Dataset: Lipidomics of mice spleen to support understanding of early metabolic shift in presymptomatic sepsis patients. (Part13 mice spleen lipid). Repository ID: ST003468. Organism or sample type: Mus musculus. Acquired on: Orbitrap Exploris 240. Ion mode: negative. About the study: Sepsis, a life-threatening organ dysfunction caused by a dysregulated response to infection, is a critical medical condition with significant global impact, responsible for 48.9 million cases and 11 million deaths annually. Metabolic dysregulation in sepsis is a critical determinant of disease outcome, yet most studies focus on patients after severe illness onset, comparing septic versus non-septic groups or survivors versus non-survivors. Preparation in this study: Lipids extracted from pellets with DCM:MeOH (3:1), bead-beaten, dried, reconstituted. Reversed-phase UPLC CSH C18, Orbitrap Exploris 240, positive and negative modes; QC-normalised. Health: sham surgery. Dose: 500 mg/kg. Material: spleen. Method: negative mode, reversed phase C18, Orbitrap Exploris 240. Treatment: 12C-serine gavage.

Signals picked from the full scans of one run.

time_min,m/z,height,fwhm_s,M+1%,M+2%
3.81,483.348,1.8e5,3,48,-
3.81,835.040,1.8e5,4,-,-
3.81,842.071,1.1e5,4,-,-
3.82,568.112,7.2e5,5,38,67
3.82,559.216,6.6e5,5,37,16
3.82,588.169,2.2e5,5,43,-
3.82,572.106,1.7e5,5,-,-
3.82,591.118,1.6e5,3,-,-
3.83,578.141,8.5e5,5,33,42
3.88,341.049,2.2e5,13,-,-
3.89,774.039,7.3e5,3,65,78
3.89,784.068,6.5e5,4,64,47
3.89,755.115,6.3e5,3,56,48
3.89,303.939,1.1e5,12,-,-
3.90,721.126,2.2e5,3,63,93
3.90,748.146,1.4e5,5,59,59
3.90,204.974,1.2e5,13,-,-
3.90,804.013,1.1e5,6,55,59
3.92,209.834,1.6e5,11,-,-
3.93,210.950,5.2e5,15,-,-
3.93,215.868,3.3e5,54,-,-
3.93,493.242,3.0e5,13,35,8
3.93,221.025,3.0e5,40,-,-
3.93,299.002,2.6e5,13,-,-
3.93,239.949,1.4e5,55,-,-
3.93,218.817,1.4e5,6,-,-
3.93,492.109,1.3e5,12,29,101
3.93,346.018,1.1e5,15,-,-
3.94,841.502,6.1e5,4,54,16
3.94,256.955,4.5e5,15,-,-
3.94,205.840,4.4e5,13,-,-
3.94,502.137,2.1e5,12,27,60
3.94,217.866,2.1e5,55,-,-
3.94,225.897,1.6e5,58,-,-
3.94,263.889,1.4e5,12,-,-
3.94,220.814,1.2e5,7,-,-
3.95,715.125,6.1e5,5,67,52
3.95,207.837,4.7e5,12,-,-
3.95,261.892,2.1e5,12,-,-
3.95,783.114,1.6e5,5,65,50
3.95,231.918,1.5e5,54,-,-
4.02,867.517,3.7e5,5,54,17
4.03,454.134,5.1e5,5,24,65
4.03,448.099,4.9e5,5,23,13
4.03,671.098,3.9e5,4,55,52
4.03,402.163,3.3e5,4,28,40
4.03,519.103,3.1e5,4,38,23
4.03,297.047,3.0e5,10,-,-
4.03,495.221,1.9e5,5,31,-
4.03,650.458,1.4e5,4,-,-
4.03,447.064,1.2e5,3,29,-
4.03,442.110,1.1e5,5,-,-
4.04,803.104,6.5e5,4,67,63
4.04,202.079,6.3e5,7,-,-
4.04,641.107,5.6e5,4,55,46
4.04,731.066,5.4e5,4,-,-
4.04,383.189,5.1e5,4,-,-
4.04,412.192,4.6e5,5,25,-
4.04,505.051,4.5e5,5,41,38
4.04,732.066,4.1e5,3,-,-
4.04,733.064,3.1e5,4,48,24
4.04,219.892,2.6e5,9,-,-
4.04,849.110,2.5e5,4,60,49
4.04,504.116,2.4e5,5,24,67
4.04,384.197,2.3e5,4,19,-
4.04,421.226,1.9e5,5,31,-
4.04,203.087,1.7e5,8,-,-
4.04,468.186,1.6e5,4,34,74
4.04,445.238,1.4e5,5,30,-
4.04,428.187,1.2e5,4,-,-
4.04,464.163,1.2e5,4,-,-
4.04,387.097,1.1e5,5,28,-
4.04,283.264,1.1e5,5,-,-
4.04,822.115,1.1e5,3,-,-
4.04,491.359,1.1e5,5,39,-
4.05,721.126,6.2e5,5,57,77
4.05,685.151,3.6e5,5,54,48
4.05,667.141,3.1e5,5,65,43
4.05,221.889,2.9e5,7,-,-
4.05,229.921,2.2e5,54,-,-
4.05,821.116,1.3e5,4,-,-
4.05,744.137,1.1e5,5,-,-
4.06,748.146,3.9e5,5,63,45
4.06,445.085,1.2e5,9,-,-
4.08,784.068,2.9e5,6,66,61
4.08,774.039,2.3e5,6,74,86
4.08,755.114,2.1e5,5,60,46
4.08,732.155,1.3e5,4,-,-
4.09,733.154,1.1e5,4,51,-
4.10,655.159,6.3e5,6,53,41
4.11,802.142,3.1e5,7,36,-
4.11,658.158,1.1e5,6,34,-
4.12,510.197,7.6e5,4,26,59
4.12,546.174,6.9e5,4,30,88
4.12,828.095,5.3e5,4,75,60
4.12,221.842,4.6e5,55,-,-
4.12,431.032,3.4e5,3,-,-
4.12,550.168,2.4e5,4,27,-
4.12,521.082,2.2e5,4,50,30
4.12,604.461,2.1e5,4,40,-
4.12,432.033,1.6e5,3,-,-
4.12,461.116,1.5e5,5,49,25
4.12,719.149,1.2e5,4,-,-
4.12,520.226,1.2e5,4,33,29
4.12,470.121,1.1e5,4,-,-
4.13,810.034,5.8e5,5,54,45
4.13,808.035,4.8e5,5,77,-
4.13,593.122,1.8e5,4,58,-
4.14,745.117,3.0e5,3,59,51
4.16,768.109,2.7e5,5,52,39
4.16,711.161,1.9e5,4,39,45
4.16,762.072,1.8e5,4,48,-
4.16,859.111,1.1e5,4,67,48
4.16,798.034,1.1e5,4,74,90
4.16,772.133,1.1e5,4,50,68
4.17,752.047,5.8e5,5,44,15
4.17,740.020,3.9e5,4,51,52
4.17,738.022,3.1e5,4,55,-
4.18,725.121,2.4e5,17,58,42
4.18,744.048,2.1e5,11,74,109
4.20,803.104,1.6e5,4,69,58
4.20,743.487,1.5e5,5,38,-
4.21,734.018,1.3e5,9,59,107
4.23,843.517,2.0e5,5,50,20
4.30,861.489,1.3e5,5,48,-
4.31,416.074,1.2e5,25,-,-
4.31,844.035,1.1e5,5,65,53
4.32,834.005,1.6e5,5,74,97
4.32,815.081,1.2e5,4,65,62
4.33,219.845,7.0e5,55,-,-
4.34,867.517,2.3e5,5,62,-
4.35,854.497,2.2e5,5,45,21
4.35,798.128,1.6e5,7,-,-
4.36,924.038,6.7e5,7,64,84
4.36,789.144,2.2e5,8,-,-
4.36,934.065,1.4e5,7,67,53
4.36,791.143,1.2e5,7,-,-
4.36,930.062,1.1e5,7,-,-
4.36,849.111,1.1e5,4,58,55
4.37,819.517,5.0e5,5,50,15
4.37,938.089,1.6e5,7,79,93
4.37,574.451,1.3e5,5,39,-
4.37,263.889,1.3e5,38,-,-
4.40,905.113,9.0e5,7,79,62
4.41,905.978,4.2e5,7,76,64
4.41,903.980,3.0e5,7,76,-
4.41,229.874,1.7e5,39,-,-
4.42,831.113,7.0e5,9,69,51
4.42,803.105,4.4e5,6,79,68
4.42,799.138,2.3e5,9,-,-
4.42,790.144,1.3e5,8,-,-
4.43,850.037,8.3e5,6,68,83
4.43,860.066,5.5e5,9,68,58
4.43,875.142,5.1e5,9,64,55
4.43,203.087,3.5e5,7,-,-
4.43,797.126,2.8e5,9,-,-
4.43,888.011,2.0e5,9,52,59
4.43,824.145,1.5e5,5,51,62
4.43,887.016,1.3e5,10,-,-
4.44,886.013,1.3e5,9,-,-
4.44,967.446,1.1e5,4,-,-
4.45,815.972,4.4e5,5,63,43
4.45,813.974,3.8e5,5,67,-
4.45,798.097,2.4e5,5,-,-
4.45,769.148,2.3e5,5,56,63
4.45,1188.250,2.0e5,3,93,-
4.45,720.993,1.9e5,5,44,47
4.45,1187.251,1.6e5,3,-,-
4.45,837.490,1.4e5,6,48,-
4.45,729.025,1.4e5,4,65,60
4.45,718.994,1.4e5,5,66,-
4.45,866.051,1.3e5,5,53,81
4.45,1333.171,1.2e5,3,73,-
4.45,642.126,1.1e5,3,-,-
4.46,788.074,8.1e5,5,60,76
4.46,824.003,4.8e5,5,67,80
4.46,780.045,4.3e5,5,58,53
4.46,639.127,3.6e5,4,55,40
4.46,593.122,3.4e5,5,54,36
4.46,761.996,3.3e5,5,56,-
4.46,778.049,2.4e5,5,77,-
4.46,772.026,2.3e5,5,66,-
4.46,683.135,2.0e5,4,58,40
4.46,834.031,2.0e5,5,53,52
4.46,1097.201,1.9e5,3,84,97
4.46,746.025,1.5e5,5,-,-
4.46,954.122,1.4e5,4,-,-
4.46,771.108,1.1e5,5,51,48
4.46,806.080,1.1e5,4,-,-
4.46,776.972,1.1e5,5,-,-
4.47,695.129,4.2e5,5,60,34
4.47,786.998,2.9e5,5,57,82
4.47,799.101,2.6e5,3,58,26
4.47,722.050,2.3e5,4,57,63
4.47,714.054,2.3e5,5,64,72
4.47,801.049,1.3e5,5,-,-
4.47,805.078,1.3e5,4,-,-
4.47,905.519,1.2e5,4,55,-
4.47,778.967,1.1e5,5,67,-
4.48,704.025,3.6e5,5,45,97
4.48,953.123,1.4e5,4,-,-
4.49,618.477,1.5e5,6,33,-
4.51,346.177,2.1e5,5,24,-
4.54,341.049,2.3e5,40,-,-
4.58,843.517,1.5e5,5,49,-
4.58,789.144,1.1e5,5,54,52
4.59,819.518,1.5e5,5,51,20
4.61,744.047,1.3e5,8,54,65
4.64,830.497,1.7e5,5,55,18
4.64,829.134,1.5e5,7,74,52
4.65,858.087,2.5e5,5,73,57
4.65,848.058,2.4e5,7,79,99
4.65,303.939,1.5e5,15,-,-
4.67,257.819,1.9e5,41,-,-
4.67,261.892,1.9e5,39,-,-
4.68,869.533,4.5e5,5,60,19
4.68,255.822,1.9e5,55,-,-
4.70,881.518,1.9e5,5,47,15
4.72,695.130,1.7e5,2,-,-
4.74,921.030,6.8e5,10,-,-
4.74,898.079,3.3e5,8,-,-
4.74,917.174,2.3e5,6,-,-
4.74,943.144,1.6e5,3,-,-
4.75,922.027,7.3e5,10,-,-
4.75,944.067,6.3e5,8,60,46
4.75,890.091,3.4e5,8,90,-
4.75,886.116,2.7e5,6,-,-
4.75,845.165,2.5e5,7,-,-
4.75,847.161,2.4e5,8,77,65
4.75,941.146,2.3e5,10,-,-
4.75,915.091,1.8e5,9,83,-
4.75,891.171,1.5e5,7,-,-
4.76,905.113,7.5e5,8,46,27
4.76,943.067,4.9e5,8,-,-
4.76,880.061,4.0e5,9,-,-
4.76,203.074,3.3e5,6,-,-
4.76,796.520,3.3e5,5,-,-
4.76,923.142,3.1e5,6,77,75
4.76,502.859,2.3e5,9,-,-
4.76,227.493,2.0e5,5,-,-
4.77,297.047,7.2e5,5,-,-
4.77,795.517,3.8e5,5,-,-
4.77,339.200,3.7e5,6,-,-
4.77,915.190,3.4e5,6,67,-
4.77,857.116,3.0e5,5,56,-
4.77,887.111,2.9e5,5,-,-
4.77,783.187,2.8e5,5,-,-
4.77,201.071,2.6e5,5,-,-
4.77,847.206,2.2e5,3,-,-
4.77,960.073,1.9e5,9,-,-
4.77,919.166,1.9e5,8,-,-
4.77,865.194,1.8e5,4,-,-
4.78,897.081,8.7e5,8,-,-
4.78,828.196,3.8e5,5,-,-
4.78,952.094,3.1e5,7,80,74
4.78,849.085,3.1e5,5,52,-
4.78,508.876,3.0e5,8,-,-
4.78,838.177,2.7e5,5,77,96
4.78,378.918,2.3e5,19,-,-
4.78,900.121,2.0e5,5,-,-
4.78,864.193,1.9e5,6,-,-
4.79,942.067,7.4e5,8,-,-
4.79,907.060,4.6e5,10,74,59
4.79,871.183,4.4e5,6,78,-
4.79,847.087,3.0e5,6,-,-
4.79,848.088,2.6e5,6,-,-
4.79,942.148,2.3e5,9,-,-
4.79,846.166,2.0e5,7,-,-
4.79,970.100,1.9e5,6,-,-
4.79,638.833,1.3e5,10,-,-
4.80,918.032,7.0e5,10,77,-
4.81,947.062,1.4e5,4,-,-
4.81,886.131,1.1e5,4,-,-
4.82,905.061,5.9e5,10,75,-
4.82,923.028,4.4e5,10,-,-
4.82,881.061,2.7e5,10,-,-
4.82,918.166,1.8e5,4,-,-
4.82,917.090,1.2e5,3,-,-
4.83,984.114,1.2e5,3,-,-
4.87,695.129,2.1e5,5,54,38
4.87,887.505,1.2e5,7,66,-
4.87,714.054,1.2e5,5,56,62
4.88,704.026,1.4e5,5,57,90
4.93,903.980,6.5e5,5,73,-
4.93,857.131,5.8e5,5,64,51
4.93,779.115,4.4e5,5,66,96
4.93,877.114,3.7e5,5,82,73
4.93,938.090,2.8e5,5,91,91
4.93,806.135,2.7e5,5,76,57
4.93,930.059,2.0e5,7,74,67
4.93,974.020,1.7e5,5,62,83
4.93,912.016,1.6e5,5,67,-
4.93,937.014,1.4e5,5,60,71
4.93,699.094,1.4e5,5,-,-
4.93,700.095,1.1e5,4,-,-
4.94,934.066,3.1e5,6,82,54
4.94,869.009,1.7e5,5,71,82
4.94,929.058,1.3e5,6,-,-
4.94,948.119,1.1e5,5,91,67
4.95,845.533,5.3e5,6,53,16
4.95,965.989,1.3e5,6,72,65
4.95,818.066,1.2e5,10,55,91
4.95,799.140,1.1e5,8,72,-
5.02,566.442,1.3e5,6,40,-
5.05,871.548,1.2e5,6,61,22
5.13,953.121,1.3e5,6,89,87
5.14,588.466,1.7e5,5,42,-
5.15,728.107,6.3e5,6,64,77
5.15,563.129,4.1e5,4,53,30
5.15,203.087,3.2e5,5,-,-
5.15,709.181,1.7e5,5,63,45
5.15,788.074,1.6e5,5,72,85
5.15,758.003,1.1e5,5,47,-
5.16,667.135,7.2e5,5,53,49
5.16,764.037,4.5e5,5,65,73
5.16,754.008,2.7e5,5,52,93
5.16,712.057,2.1e5,6,52,-
5.16,745.502,2.0e5,6,56,-
5.16,769.147,1.3e5,5,75,63
5.16,461.116,1.3e5,6,43,27
5.16,745.112,1.3e5,5,69,70
5.16,662.083,1.2e5,5,58,45
5.16,297.869,1.1e5,74,-,-
5.16,863.505,1.1e5,5,50,-
5.18,789.144,6.2e5,5,69,50
5.18,738.135,3.4e5,5,-,-
5.18,720.078,1.6e5,6,50,57
5.18,686.060,1.4e5,5,41,53
5.18,579.161,1.1e5,4,49,-
5.19,718.047,5.7e5,6,32,12
5.19,693.997,3.8e5,6,49,103
5.19,739.136,2.7e5,5,61,29
5.19,697.992,2.6e5,6,39,-
5.19,671.099,2.5e5,5,60,47
5.19,916.006,2.1e5,5,67,38
5.19,905.112,1.9e5,4,-,-
5.19,702.030,1.7e5,6,60,-
5.19,774.065,1.7e5,5,75,47
5.20,881.519,2.8e5,5,53,17
5.20,769.502,2.1e5,7,50,-
5.20,914.009,1.5e5,6,89,-
5.20,727.033,1.3e5,7,59,105
5.23,205.840,4.7e5,76,-,-
5.24,219.892,1.4e5,74,-,-
5.25,829.980,1.4e5,4,-,-
5.25,848.039,1.2e5,4,51,-
5.26,838.011,3.5e5,4,71,99
5.26,755.115,2.0e5,5,64,46
5.26,774.039,1.2e5,4,-,-
5.28,829.115,2.0e5,4,58,-
5.28,850.036,1.5e5,4,59,-
5.29,893.009,1.8e5,5,-,-
5.29,824.544,1.5e5,7,-,-
5.29,904.115,1.4e5,6,-,-
5.29,905.977,1.1e5,5,-,-
5.30,831.112,4.1e5,5,-,-
5.30,876.039,2.9e5,5,-,-
5.30,835.032,2.8e5,6,64,39
5.30,894.008,1.7e5,3,-,-
5.30,866.008,1.6e5,5,-,-
5.30,891.008,1.6e5,5,74,-
5.31,203.087,6.0e5,5,-,-
5.31,833.034,3.4e5,5,-,-
5.31,803.122,3.3e5,5,72,34
5.31,901.038,2.1e5,5,69,66
5.31,928.014,1.8e5,6,82,105
5.31,938.042,1.5e5,6,-,-
5.31,902.114,1.4e5,7,-,-
5.31,365.884,1.4e5,80,-,-
5.31,828.154,1.1e5,6,-,-
5.32,789.144,6.8e5,5,80,66
5.32,834.035,3.2e5,5,-,-
5.32,877.037,3.0e5,6,-,-
5.32,815.141,2.8e5,6,79,50
5.32,833.111,2.5e5,5,74,29
5.32,203.074,2.3e5,5,-,-
5.32,653.088,2.1e5,4,43,67
5.32,808.036,1.6e5,7,-,-
5.32,903.115,1.4e5,7,-,-
5.32,226.966,1.3e5,7,-,-
5.32,512.166,1.2e5,50,-,-
5.32,632.493,1.1e5,6,-,-
5.32,799.141,1.1e5,20,-,-
5.33,802.121,3.7e5,7,-,-
5.33,746.553,3.0e5,5,-,-
5.33,201.071,1.9e5,4,-,-
5.33,901.475,1.6e5,7,-,-
5.33,907.535,1.2e5,7,-,-
5.34,745.549,3.6e5,7,-,-
5.34,729.178,1.4e5,8,64,-
5.34,969.462,1.2e5,5,50,-
5.34,308.908,1.1e5,77,-,-
5.35,839.505,2.8e5,5,54,-
5.36,255.822,2.4e5,75,-,-
5.37,261.892,2.4e5,75,-,-
5.38,806.497,8.0e5,7,53,17
5.38,848.544,2.2e5,12,54,-
5.40,898.559,5.1e5,6,53,22
5.42,872.052,1.2e5,7,67,-
5.42,830.104,1.1e5,5,-,-
